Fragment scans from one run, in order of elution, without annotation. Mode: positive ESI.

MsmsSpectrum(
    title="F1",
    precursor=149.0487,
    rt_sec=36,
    peaks={142.982: 50, 134.014: 94, 132.000: 100, 131.053: 72, 128.002: 48, 104.000: 54}
)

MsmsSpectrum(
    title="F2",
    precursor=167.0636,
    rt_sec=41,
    peaks={167.065: 8, 150.060: 4, 149.054: 3, 131.046: 4, 125.981: 5, 121.080: 18, 120.076: 100, 120.048: 2, 84.954: 3}
)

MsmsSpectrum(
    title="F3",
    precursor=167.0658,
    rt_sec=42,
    peaks={167.065: 24, 162.005: 9, 149.020: 5, 143.992: 9, 122.085: 5, 121.077: 15, 120.077: 100, 116.963: 5, 109.023: 7, 107.046: 6, 105.028: 5, 104.948: 7, 99.040: 4, 84.954: 7, 81.064: 4}
)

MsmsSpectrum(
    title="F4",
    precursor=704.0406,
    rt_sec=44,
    peaks={701.932: 6, 695.848: 6, 645.013: 14, 644.013: 100, 643.910: 4, 640.476: 4, 613.439: 6, 583.038: 5, 560.814: 4, 538.010: 4, 529.322: 6, 515.835: 4, 499.957: 4, 497.041: 6, 426.498: 5, 366.139: 4, 340.925: 5, 293.259: 6}
)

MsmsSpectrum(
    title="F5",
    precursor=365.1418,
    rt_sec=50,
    peaks={365.137: 100, 345.146: 4, 343.872: 10, 339.051: 4, 330.000: 9, 308.153: 6, 243.101: 7, 234.163: 10, 223.035: 8, 181.034: 4, 179.033: 5}
)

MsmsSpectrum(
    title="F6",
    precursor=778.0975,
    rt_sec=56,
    peaks={757.920: 7, 736.053: 8, 734.623: 6, 659.719: 7, 644.006: 11, 633.658: 6, 622.052: 10, 606.904: 8, 599.834: 6, 533.007: 8, 432.289: 8, 403.065: 6, 400.912: 7, 364.933: 10, 353.966: 9, 338.108: 6, 158.086: 10, 157.080: 100}
)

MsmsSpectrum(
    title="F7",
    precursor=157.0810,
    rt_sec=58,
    peaks={157.081: 100, 153.953: 4, 143.040: 10, 134.985: 14, 133.976: 7, 128.942: 6, 125.001: 14, 116.972: 10}
)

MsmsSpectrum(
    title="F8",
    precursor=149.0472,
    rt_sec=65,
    peaks={147.062: 53, 131.927: 26, 130.962: 35, 126.044: 55, 105.025: 100}
)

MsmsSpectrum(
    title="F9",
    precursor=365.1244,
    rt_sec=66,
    peaks={363.120: 80, 362.218: 76, 339.227: 100, 321.002: 76, 284.986: 64, 275.058: 92, 263.051: 92, 249.108: 92, 215.062: 80, 182.965: 84}
)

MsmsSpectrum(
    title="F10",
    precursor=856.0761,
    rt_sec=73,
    peaks={788.636: 8, 733.326: 7, 713.855: 11, 703.435: 9, 694.753: 7, 672.797: 7, 668.933: 7, 645.012: 14, 644.010: 44, 588.090: 8, 529.935: 9, 420.886: 7, 369.116: 9, 236.048: 7, 235.056: 100, 233.076: 82, 232.903: 7, 231.068: 7}
)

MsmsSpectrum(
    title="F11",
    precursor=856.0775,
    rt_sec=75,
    peaks={730.598: 7, 726.728: 6, 675.768: 6, 652.494: 7, 644.002: 39, 474.517: 7, 453.009: 8, 449.519: 8, 430.847: 7, 413.910: 9, 383.919: 9, 237.962: 6, 237.058: 18, 236.071: 7, 235.054: 100, 234.089: 9, 233.079: 21, 232.044: 6}
)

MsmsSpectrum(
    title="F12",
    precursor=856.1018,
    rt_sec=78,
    peaks={777.770: 6, 645.042: 6, 644.008: 48, 622.018: 6, 612.458: 6, 597.901: 6, 532.893: 6, 494.551: 8, 490.689: 6, 458.796: 8, 456.784: 6, 410.186: 8, 325.079: 6, 259.096: 6, 236.055: 16, 235.057: 100, 233.077: 39, 223.956: 7}
)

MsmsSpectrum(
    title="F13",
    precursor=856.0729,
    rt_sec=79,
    peaks={811.014: 6, 736.998: 5, 727.881: 5, 685.971: 5, 646.017: 5, 645.009: 9, 644.844: 7, 644.007: 53, 594.301: 6, 513.928: 10, 249.024: 8, 237.070: 10, 236.061: 24, 235.056: 100, 235.018: 7, 234.082: 5, 233.077: 52, 230.121: 5}
)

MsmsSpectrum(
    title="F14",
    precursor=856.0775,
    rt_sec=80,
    peaks={795.852: 4, 780.359: 5, 759.937: 4, 756.895: 4, 679.349: 4, 661.273: 8, 646.019: 5, 645.030: 6, 644.982: 9, 644.010: 46, 630.890: 4, 622.035: 4, 603.090: 4, 276.093: 5, 236.058: 12, 235.056: 100, 233.074: 24, 233.040: 6}
)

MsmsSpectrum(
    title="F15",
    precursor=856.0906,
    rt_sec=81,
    peaks={756.060: 7, 702.753: 8, 662.285: 7, 644.975: 15, 644.008: 47, 624.413: 7, 599.853: 10, 564.971: 7, 533.820: 7, 511.506: 12, 483.380: 7, 434.493: 7, 251.027: 7, 236.061: 11, 235.057: 100, 235.025: 7, 234.077: 8, 233.077: 36}
)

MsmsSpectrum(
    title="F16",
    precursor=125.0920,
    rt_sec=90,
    peaks={125.092: 100, 120.981: 5, 107.085: 12, 97.059: 7, 84.954: 48, 83.046: 7}
)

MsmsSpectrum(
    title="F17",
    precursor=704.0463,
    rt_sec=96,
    peaks={646.017: 5, 645.008: 7, 644.014: 100, 602.027: 6, 583.023: 5, 573.065: 6, 572.999: 6, 531.020: 5, 523.554: 5, 508.944: 6, 469.331: 5, 455.979: 6, 453.886: 6, 443.241: 5, 416.828: 7, 185.040: 5, 183.099: 15, 84.075: 7}
)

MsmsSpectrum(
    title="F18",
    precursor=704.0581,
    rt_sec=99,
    peaks={646.013: 8, 645.022: 20, 644.010: 100, 625.991: 5, 622.019: 4, 592.490: 8, 536.855: 5, 374.695: 4, 373.388: 5, 358.992: 5, 358.813: 5, 357.665: 5, 307.939: 7, 300.067: 10, 101.031: 4}
)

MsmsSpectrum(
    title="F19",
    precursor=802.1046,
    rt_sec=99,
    peaks={705.991: 12, 644.004: 37, 635.983: 7, 634.510: 8, 629.727: 9, 622.020: 5, 621.853: 7, 577.006: 5, 531.888: 8, 498.813: 11, 492.807: 9, 399.754: 7, 377.998: 9, 183.098: 100, 183.058: 8, 182.088: 9, 181.082: 71}
)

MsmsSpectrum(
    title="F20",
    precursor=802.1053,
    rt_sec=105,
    peaks={755.990: 5, 734.798: 8, 704.857: 6, 669.245: 6, 644.005: 36, 630.893: 6, 599.652: 5, 521.884: 5, 513.624: 9, 384.876: 6, 343.000: 5, 220.062: 7, 209.076: 6, 195.016: 6, 183.099: 54, 182.088: 16, 181.084: 100, 181.043: 5}
)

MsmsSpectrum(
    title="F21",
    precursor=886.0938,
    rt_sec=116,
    peaks={744.394: 8, 733.984: 8, 726.545: 12, 707.763: 8, 682.250: 11, 645.021: 8, 644.004: 59, 630.660: 8, 622.003: 7, 618.886: 9, 574.768: 7, 502.501: 9, 461.429: 8, 426.900: 8, 283.084: 8, 265.141: 16, 265.069: 100, 262.075: 8}
)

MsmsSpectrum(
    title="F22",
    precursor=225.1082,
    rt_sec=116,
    peaks={225.108: 100, 184.966: 11, 184.135: 6, 183.012: 8, 143.002: 6}
)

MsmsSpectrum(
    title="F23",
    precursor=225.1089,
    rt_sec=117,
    peaks={225.109: 100, 206.036: 7, 184.969: 11, 179.180: 5, 178.055: 6, 151.080: 10, 149.094: 7, 115.032: 12, 113.019: 8}
)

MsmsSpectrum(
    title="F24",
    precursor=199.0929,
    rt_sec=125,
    peaks={181.091: 100, 180.033: 35, 149.062: 58, 109.095: 81, 93.063: 58}
)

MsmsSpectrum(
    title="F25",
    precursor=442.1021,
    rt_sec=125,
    peaks={419.066: 42, 376.087: 32, 310.058: 26, 292.085: 36, 291.945: 35, 291.091: 100, 273.079: 29, 247.128: 21, 247.067: 31, 241.111: 28, 239.074: 22, 225.108: 37, 218.998: 27, 209.011: 26, 191.062: 28, 148.044: 24, 147.039: 20, 139.034: 73}
)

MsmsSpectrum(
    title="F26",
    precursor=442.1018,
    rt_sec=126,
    peaks={442.097: 46, 376.088: 50, 337.109: 48, 335.017: 44, 329.077: 52, 312.063: 48, 306.036: 59, 291.089: 80, 291.069: 100, 271.078: 50, 262.071: 44, 243.036: 54, 235.127: 56, 225.115: 39, 202.892: 52, 170.994: 43, 161.021: 43, 139.031: 69}
)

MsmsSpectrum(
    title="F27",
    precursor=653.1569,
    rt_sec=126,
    peaks={589.239: 11, 496.062: 11, 493.167: 10, 479.040: 9, 394.147: 10, 373.137: 9, 339.020: 7, 338.111: 18, 337.108: 100, 292.097: 22, 291.281: 13, 291.086: 26, 269.042: 7, 241.023: 7, 233.074: 9, 165.051: 10, 151.034: 8, 139.032: 19}
)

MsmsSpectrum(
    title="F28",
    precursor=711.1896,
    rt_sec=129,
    peaks={711.198: 64, 580.160: 40, 579.155: 78, 483.167: 32, 428.107: 30, 427.104: 63, 423.131: 22, 421.128: 19, 411.102: 26, 409.091: 60, 301.068: 21, 291.086: 92, 290.078: 54, 289.070: 100, 271.060: 23, 247.059: 41, 163.036: 33, 127.034: 31}
)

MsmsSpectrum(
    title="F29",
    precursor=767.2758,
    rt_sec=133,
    peaks={767.271: 100, 698.628: 7, 625.115: 8, 622.025: 9, 613.984: 7, 606.044: 6, 605.216: 12, 597.695: 8, 557.115: 7, 501.157: 10, 488.155: 6, 404.110: 7, 381.107: 6, 362.906: 6, 273.081: 7, 250.118: 6, 215.038: 7, 181.015: 6}
)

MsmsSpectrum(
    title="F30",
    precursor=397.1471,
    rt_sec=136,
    peaks={397.144: 100, 383.074: 9, 328.069: 7, 319.121: 8, 289.019: 9, 283.028: 10, 276.058: 10, 251.133: 10, 236.069: 11, 235.094: 8, 234.080: 10, 231.051: 10, 211.076: 8, 193.041: 8, 167.142: 9, 167.067: 9, 154.064: 10, 139.036: 8}
)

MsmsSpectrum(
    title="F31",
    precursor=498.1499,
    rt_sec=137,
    peaks={498.150: 85, 453.124: 10, 406.115: 6, 351.106: 13, 347.128: 5, 317.087: 5, 311.114: 6, 301.078: 5, 299.114: 5, 281.102: 10, 259.066: 6, 227.089: 22, 223.052: 5, 209.078: 8, 197.079: 5, 185.078: 100, 153.052: 4, 133.047: 6}
)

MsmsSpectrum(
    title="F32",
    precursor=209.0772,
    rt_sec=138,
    peaks={209.074: 100, 193.085: 7, 188.145: 10, 180.006: 5, 177.050: 5, 175.082: 8, 167.102: 9, 157.028: 11, 153.086: 7, 151.095: 5, 149.053: 6, 127.109: 12, 99.078: 10}
)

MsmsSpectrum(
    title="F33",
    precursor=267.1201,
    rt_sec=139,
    peaks={267.120: 100, 250.188: 7, 249.124: 17, 239.080: 12, 238.901: 10, 234.988: 9, 225.108: 7, 210.065: 13, 207.107: 7, 205.078: 8, 186.088: 11, 153.061: 7, 151.100: 9, 143.052: 11, 121.032: 10}
)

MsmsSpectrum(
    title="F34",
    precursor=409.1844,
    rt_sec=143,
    peaks={409.181: 100, 407.189: 74, 399.077: 5, 393.147: 5, 390.119: 5, 367.199: 4, 349.192: 5, 297.049: 6, 287.084: 6, 268.076: 15, 250.072: 7, 237.012: 5, 235.087: 6, 226.073: 4, 222.027: 5, 203.055: 6, 144.089: 4, 113.049: 5}
)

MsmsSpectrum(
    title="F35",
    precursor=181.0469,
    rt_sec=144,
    peaks={181.048: 100, 171.060: 8, 166.022: 6, 163.087: 7, 160.074: 6, 159.966: 21, 157.968: 6, 140.068: 6, 139.071: 5, 135.089: 7, 126.032: 6, 124.042: 4, 121.024: 7, 113.949: 6, 107.940: 5, 106.957: 6, 90.942: 6}
)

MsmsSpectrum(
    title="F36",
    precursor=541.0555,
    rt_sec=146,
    peaks={480.250: 22, 479.242: 25, 424.066: 11, 343.082: 11, 329.088: 11, 284.148: 26, 283.149: 42, 282.133: 19, 281.136: 50, 273.030: 15, 272.035: 35, 271.094: 12, 271.029: 100, 267.158: 14, 267.121: 13, 199.052: 12, 181.047: 31, 156.008: 39}
)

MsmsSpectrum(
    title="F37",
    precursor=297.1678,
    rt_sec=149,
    peaks={297.167: 100, 295.182: 7, 295.143: 6, 259.081: 8, 254.113: 5, 248.066: 8, 247.063: 8, 239.087: 6, 189.130: 5, 181.048: 5, 167.060: 7, 161.055: 7, 161.012: 5, 159.063: 11, 127.113: 5, 101.053: 7, 98.966: 9, 95.045: 6}
)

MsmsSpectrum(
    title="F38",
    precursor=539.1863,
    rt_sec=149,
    peaks={539.182: 100, 537.197: 14, 536.179: 12, 375.148: 12, 343.103: 28, 337.103: 28, 284.161: 25, 283.149: 33, 279.116: 11, 267.153: 12, 267.120: 18, 263.059: 10, 249.107: 30, 223.095: 14, 215.129: 14, 194.075: 11, 181.048: 51, 163.070: 13}
)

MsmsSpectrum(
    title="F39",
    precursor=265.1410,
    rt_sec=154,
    peaks={265.138: 100, 263.020: 6, 257.079: 4, 249.113: 32, 247.080: 5, 243.073: 4, 237.100: 4, 236.078: 6, 231.130: 4, 208.102: 9, 207.096: 69, 205.075: 4, 187.074: 5, 177.005: 5, 143.090: 4, 137.101: 6, 126.100: 5, 111.051: 4}
)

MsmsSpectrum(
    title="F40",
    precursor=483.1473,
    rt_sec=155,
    peaks={483.147: 100, 481.243: 8, 481.132: 5, 478.033: 7, 469.120: 5, 468.214: 5, 467.249: 5, 439.001: 4, 421.130: 6, 376.810: 5, 357.992: 4, 325.197: 5, 294.055: 7, 267.076: 4, 210.088: 4, 193.083: 4, 167.057: 4, 128.082: 4}
)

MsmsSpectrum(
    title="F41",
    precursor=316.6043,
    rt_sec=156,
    peaks={314.099: 42, 306.098: 24, 305.095: 100, 294.061: 21, 283.048: 17, 279.135: 18, 269.086: 20, 254.083: 15, 249.111: 75, 243.015: 15, 239.074: 18, 231.100: 14, 224.064: 33, 219.097: 20, 187.076: 15, 181.046: 18, 167.066: 19, 149.058: 78}
)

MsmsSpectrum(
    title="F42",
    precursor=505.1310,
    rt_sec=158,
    peaks={505.132: 100, 488.250: 6, 418.113: 4, 392.815: 6, 377.198: 6, 326.150: 5, 293.135: 4, 291.115: 5, 265.133: 10, 265.096: 5, 209.152: 9, 207.138: 4, 207.097: 4, 195.032: 4, 191.143: 8, 181.046: 4, 149.123: 5, 147.061: 4}
)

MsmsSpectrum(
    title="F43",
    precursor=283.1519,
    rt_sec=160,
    peaks={283.149: 87, 281.127: 21, 265.126: 13, 247.160: 10, 242.013: 10, 239.074: 10, 225.111: 26, 211.084: 12, 207.098: 15, 202.055: 10, 181.048: 29, 175.092: 11, 158.992: 12, 156.010: 23, 137.052: 14, 124.040: 19, 123.038: 100, 115.072: 10}
)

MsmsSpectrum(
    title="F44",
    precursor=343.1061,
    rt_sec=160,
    peaks={341.193: 49, 325.092: 16, 295.136: 16, 267.158: 15, 263.113: 9, 255.007: 9, 235.152: 9, 219.101: 13, 199.058: 23, 182.053: 11, 181.049: 100, 163.116: 9, 163.072: 44, 155.065: 9, 151.070: 15, 145.046: 13, 137.057: 25, 113.064: 8}
)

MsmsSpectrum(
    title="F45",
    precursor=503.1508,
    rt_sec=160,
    peaks={503.151: 100, 501.235: 14, 500.201: 16, 443.173: 9, 393.085: 12, 346.216: 12, 337.119: 10, 327.161: 9, 304.096: 9, 265.134: 16, 261.108: 12, 211.168: 26, 210.151: 9, 209.150: 9, 191.140: 11, 181.044: 11, 162.055: 10, 151.142: 9}
)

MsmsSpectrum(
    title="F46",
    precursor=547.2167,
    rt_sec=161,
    peaks={547.213: 100, 545.199: 33, 526.320: 8, 482.155: 7, 468.672: 6, 426.183: 7, 401.162: 8, 367.177: 7, 341.201: 6, 337.100: 8, 337.065: 7, 307.145: 12, 305.094: 6, 257.027: 8, 212.074: 7, 205.115: 7, 181.052: 6, 123.040: 6}
)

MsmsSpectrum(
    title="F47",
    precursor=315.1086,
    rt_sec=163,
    peaks={313.170: 9, 306.364: 6, 297.100: 23, 293.075: 7, 270.207: 4, 267.090: 4, 240.080: 8, 238.077: 4, 231.077: 5, 209.044: 4, 204.982: 4, 200.057: 5, 192.053: 5, 187.969: 5, 171.000: 5, 150.064: 8, 149.058: 100, 105.029: 14}
)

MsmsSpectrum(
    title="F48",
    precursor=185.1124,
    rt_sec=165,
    peaks={185.113: 100, 169.045: 5, 164.106: 14, 163.117: 19, 161.027: 6, 160.071: 11, 145.098: 24, 141.063: 11, 140.068: 8, 132.977: 8, 116.991: 7, 115.050: 6}
)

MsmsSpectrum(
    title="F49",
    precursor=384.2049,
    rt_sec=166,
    peaks={384.204: 100, 382.245: 7, 365.125: 4, 342.151: 5, 325.155: 4, 324.171: 4, 311.951: 4, 310.061: 4, 281.136: 4, 270.105: 5, 267.119: 6, 261.095: 4, 219.124: 4, 160.983: 4, 151.107: 3, 133.100: 4, 89.056: 12, 87.051: 4}
)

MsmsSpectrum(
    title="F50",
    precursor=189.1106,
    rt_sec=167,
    peaks={189.109: 100, 178.056: 3, 172.107: 3, 171.099: 49, 158.033: 3, 143.102: 6, 126.092: 4, 125.092: 47, 99.034: 3, 97.097: 9, 83.080: 8}
)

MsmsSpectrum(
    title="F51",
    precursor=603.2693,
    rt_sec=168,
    peaks={582.275: 4, 561.560: 4, 541.148: 6, 473.105: 4, 433.166: 4, 425.719: 4, 417.159: 5, 416.166: 14, 415.164: 100, 308.167: 4, 291.121: 6, 263.082: 20, 245.072: 18, 228.049: 4, 227.060: 9, 209.050: 7, 183.064: 6, 123.037: 4}
)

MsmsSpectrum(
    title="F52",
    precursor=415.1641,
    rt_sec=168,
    peaks={415.166: 100, 413.261: 9, 413.216: 16, 401.161: 14, 369.046: 9, 349.145: 9, 281.087: 9, 264.082: 12, 263.084: 54, 245.071: 29, 243.151: 13, 227.088: 14, 227.059: 30, 225.106: 9, 203.055: 8, 188.100: 12, 177.112: 13, 107.063: 8}
)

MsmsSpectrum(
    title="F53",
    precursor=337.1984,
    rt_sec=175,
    peaks={337.197: 100, 335.194: 7, 335.143: 10, 325.084: 4, 322.088: 4, 319.123: 5, 315.119: 4, 285.178: 4, 259.081: 7, 249.136: 3, 245.100: 4, 233.103: 7, 231.092: 3, 215.079: 4, 178.996: 4, 160.987: 4, 147.118: 3, 139.108: 4}
)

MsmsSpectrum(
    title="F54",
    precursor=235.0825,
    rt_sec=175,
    peaks={235.081: 60, 233.077: 100, 196.092: 4, 109.062: 4, 105.029: 3, 103.095: 3}
)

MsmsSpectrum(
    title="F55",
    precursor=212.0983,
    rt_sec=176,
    peaks={150.061: 11, 149.057: 100, 105.029: 29}
)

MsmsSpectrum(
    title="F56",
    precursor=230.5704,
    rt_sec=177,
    peaks={225.059: 14, 217.020: 6, 215.023: 37, 212.096: 6, 207.047: 19, 197.011: 37, 192.045: 5, 178.999: 12, 163.030: 7, 161.996: 5, 161.012: 6, 160.988: 10, 150.059: 10, 149.062: 6, 145.016: 6, 123.116: 6, 106.031: 5, 105.029: 100}
)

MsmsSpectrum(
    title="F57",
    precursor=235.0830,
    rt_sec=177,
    peaks={235.084: 67, 233.247: 5, 233.077: 100, 217.082: 4, 216.157: 6, 205.116: 4, 204.080: 4, 161.045: 4, 149.054: 4, 137.051: 5, 133.058: 5}
)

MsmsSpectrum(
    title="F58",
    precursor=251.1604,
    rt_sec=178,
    peaks={251.159: 100, 241.109: 5, 235.998: 5, 231.073: 4, 229.056: 4, 221.072: 4, 218.036: 5, 216.049: 5, 211.080: 5, 193.049: 4, 168.080: 4, 153.049: 4, 138.117: 5, 131.083: 6, 109.095: 4, 107.080: 5, 99.039: 4, 83.081: 5}
)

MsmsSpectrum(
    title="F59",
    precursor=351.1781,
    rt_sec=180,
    peaks={351.178: 100, 349.201: 35, 349.163: 32, 320.115: 11, 305.176: 8, 302.108: 8, 295.224: 8, 293.135: 35, 287.131: 8, 277.105: 21, 236.098: 25, 235.093: 71, 221.985: 8, 173.059: 8, 149.096: 7, 129.045: 8, 109.060: 12, 99.074: 8}
)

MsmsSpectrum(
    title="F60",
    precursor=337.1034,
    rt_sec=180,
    peaks={337.104: 100, 335.183: 16, 335.147: 1, 327.126: 1, 299.086: 1, 296.920: 1, 291.204: 1, 289.081: 1, 277.071: 1, 263.108: 1, 260.172: 1, 235.130: 1, 231.017: 1, 228.090: 1, 221.072: 1, 219.015: 1, 139.075: 1, 125.093: 1}
)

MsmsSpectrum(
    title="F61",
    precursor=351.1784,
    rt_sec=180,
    peaks={351.176: 100, 349.198: 16, 349.138: 12, 349.104: 7, 339.009: 6, 320.147: 8, 302.072: 8, 293.136: 17, 277.073: 7, 269.201: 8, 245.024: 7, 235.132: 7, 235.091: 18, 227.146: 7, 168.136: 7, 167.121: 6, 159.138: 6, 159.061: 6}
)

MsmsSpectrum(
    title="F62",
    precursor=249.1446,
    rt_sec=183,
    peaks={249.146: 100, 236.100: 5, 231.052: 4, 224.981: 3, 222.001: 2, 218.106: 4, 206.076: 3, 203.105: 3, 194.031: 4, 192.890: 4, 189.093: 4, 171.053: 3, 161.096: 3, 156.091: 4, 129.048: 21, 127.073: 3, 95.081: 3, 81.067: 4}
)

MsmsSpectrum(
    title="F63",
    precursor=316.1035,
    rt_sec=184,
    peaks={314.201: 6, 300.907: 4, 282.225: 6, 268.798: 7, 263.138: 5, 247.066: 7, 218.995: 7, 209.150: 5, 195.098: 4, 170.060: 6, 150.061: 12, 149.057: 100, 141.052: 5, 133.043: 4, 125.093: 5, 109.060: 4, 105.026: 4, 86.051: 5}
)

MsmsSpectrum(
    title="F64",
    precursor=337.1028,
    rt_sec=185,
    peaks={337.104: 100, 335.187: 9, 335.131: 1, 326.657: 1, 307.170: 1, 295.047: 1, 280.163: 2, 259.063: 1, 257.072: 1, 252.084: 1, 250.101: 1, 225.085: 1, 181.086: 1, 176.065: 2, 161.022: 1, 160.084: 1, 156.111: 1, 119.080: 1}
)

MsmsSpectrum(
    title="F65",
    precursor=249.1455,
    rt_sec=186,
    peaks={249.145: 100, 230.079: 3, 220.080: 4, 218.102: 4, 209.075: 4, 206.964: 4, 202.040: 6, 189.038: 4, 180.004: 3, 174.997: 4, 170.080: 4, 145.000: 3, 133.097: 6, 98.972: 6}
)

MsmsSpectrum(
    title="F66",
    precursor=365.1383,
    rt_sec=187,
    peaks={365.136: 100, 363.187: 21, 363.141: 8, 363.114: 6, 355.172: 7, 339.113: 6, 307.152: 8, 291.124: 7, 249.112: 21, 249.070: 6, 209.121: 5, 207.091: 6, 202.099: 6, 183.136: 5, 183.088: 6, 127.068: 5, 125.053: 5, 123.039: 6}
)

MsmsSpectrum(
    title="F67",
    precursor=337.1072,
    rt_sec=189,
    peaks={337.104: 100, 335.185: 11, 320.233: 1, 318.310: 1, 313.129: 1, 291.158: 1, 277.113: 1, 265.133: 2, 261.146: 1, 241.136: 1, 218.072: 1, 196.101: 1, 191.046: 1, 147.020: 2, 140.971: 1, 123.076: 1, 119.041: 1, 117.055: 1}
)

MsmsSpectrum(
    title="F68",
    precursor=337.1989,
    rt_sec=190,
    peaks={337.197: 100, 335.185: 42, 335.148: 7, 322.144: 4, 317.242: 4, 291.194: 6, 282.996: 5, 276.119: 5, 265.128: 5, 265.103: 6, 261.158: 5, 247.070: 6, 203.111: 4, 196.990: 4, 149.041: 4, 140.999: 5, 135.080: 6, 96.083: 5}
)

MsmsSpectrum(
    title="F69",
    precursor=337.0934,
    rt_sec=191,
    peaks={335.181: 100, 312.357: 19, 297.048: 15, 294.105: 11, 293.996: 12, 284.072: 12, 275.086: 13, 251.166: 16, 250.147: 11, 237.111: 16, 235.095: 11, 209.113: 11, 195.066: 12, 182.088: 11, 177.044: 16, 165.020: 12, 155.060: 10, 149.056: 21}
)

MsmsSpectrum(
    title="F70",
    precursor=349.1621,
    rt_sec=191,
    peaks={349.163: 100, 347.177: 24, 321.095: 24, 309.970: 15, 275.150: 14, 269.052: 14, 265.162: 18, 256.943: 13, 232.025: 17, 221.048: 12, 214.098: 20, 193.128: 15, 191.100: 13, 169.121: 13, 165.069: 12, 141.086: 14, 136.058: 13, 100.033: 13}
)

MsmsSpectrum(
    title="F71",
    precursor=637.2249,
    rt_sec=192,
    peaks={637.226: 100, 635.365: 12, 635.292: 17, 635.210: 12, 633.764: 10, 587.120: 13, 528.612: 13, 493.509: 10, 486.463: 17, 483.118: 10, 463.270: 10, 441.156: 11, 440.139: 16, 397.115: 12, 321.148: 17, 192.141: 11, 177.109: 17, 83.043: 15}
)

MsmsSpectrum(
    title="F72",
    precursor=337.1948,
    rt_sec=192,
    peaks={337.197: 100, 335.180: 37, 335.148: 13, 317.063: 5, 316.124: 5, 305.164: 5, 289.072: 5, 237.107: 5, 221.111: 5, 217.013: 6, 207.099: 4, 177.123: 5, 173.039: 6, 165.094: 5, 164.081: 5, 149.016: 6, 147.106: 4, 137.053: 4}
)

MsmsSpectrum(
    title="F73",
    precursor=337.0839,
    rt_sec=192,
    peaks={335.186: 100, 321.172: 12, 304.155: 10, 302.191: 10, 298.123: 9, 297.908: 42, 276.065: 9, 272.087: 8, 267.128: 14, 267.045: 16, 262.986: 8, 259.136: 15, 215.056: 9, 205.159: 8, 205.081: 9, 202.014: 14, 185.116: 9, 181.117: 10}
)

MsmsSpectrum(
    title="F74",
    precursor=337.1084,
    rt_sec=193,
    peaks={337.104: 100, 335.183: 27, 334.137: 1, 333.141: 1, 319.147: 2, 315.068: 1, 314.048: 1, 265.135: 1, 255.970: 1, 232.036: 1, 194.090: 1, 191.102: 1, 177.089: 1, 137.017: 1, 135.079: 1, 109.061: 2, 101.068: 1}
)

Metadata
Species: Homo sapiens
Instrument: maXis
Material: feces
Clinical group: healthy
Data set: DrugMetabolism
Tags: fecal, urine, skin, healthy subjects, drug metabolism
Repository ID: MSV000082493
